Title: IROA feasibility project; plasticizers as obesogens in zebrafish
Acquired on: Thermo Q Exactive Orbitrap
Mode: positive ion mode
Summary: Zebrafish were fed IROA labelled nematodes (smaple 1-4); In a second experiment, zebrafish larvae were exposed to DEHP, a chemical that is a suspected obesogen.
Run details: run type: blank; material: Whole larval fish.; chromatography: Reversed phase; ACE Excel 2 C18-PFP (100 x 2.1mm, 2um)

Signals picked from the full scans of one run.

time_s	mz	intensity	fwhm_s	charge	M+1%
446	227.126	3.6e4	2	-	-
446	90.503	9.3e4	23	-	-
447	90.550	7.0e4	4	-	-
447	90.506	5.7e4	3	-	-
447	90.548	9.3e4	10	-	-
447	97.534	4.2e4	42	-	-
447	74.060	1.5e5	21	-	-
447	314.179	6.0e4	2	-	-
447	70.514	4.6e4	6	-	-
447	319.136	3.6e4	2	-	-
448	173.030	5.7e4	99	-	-
448	90.507	5.5e4	3	-	-
448	218.984	5.0e4	81	-	-
449	94.521	4.8e4	42	-	-
449	130.509	4.0e4	47	-	-
449	97.065	3.7e4	4	-	-
450	83.517	5.4e4	40	-	-
450	89.507	1.9e5	39	-	-
450	186.019	5.5e4	81	-	-
450	299.146	4.6e4	2	-	-
450	172.133	1.2e5	2	1	9
450	73.532	6.7e4	12	-	-
451	288.166	6.0e4	2	-	-
451	170.081	1.2e5	2	-	-
451	197.078	2.1e5	2	1	8
451	99.044	8.8e4	2	-	-
451	157.086	6.9e4	3	-	-
452	91.524	1.1e5	3	-	-
452	246.143	3.7e4	2	-	-
452	89.507	1.9e5	6	-	-
452	90.521	9.2e4	4	-	-
452	180.102	5.5e4	2	-	-
452	344.226	3.5e5	2	1	17
452	159.065	7.9e4	2	-	-
452	239.125	5.3e4	2	-	-
453	349.183	1.2e5	2	1	15
453	327.200	1.0e5	2	1	16
453	90.549	9.0e4	6	-	-
453	83.037	7.8e4	12	-	-
453	171.065	9.4e4	2	-	-
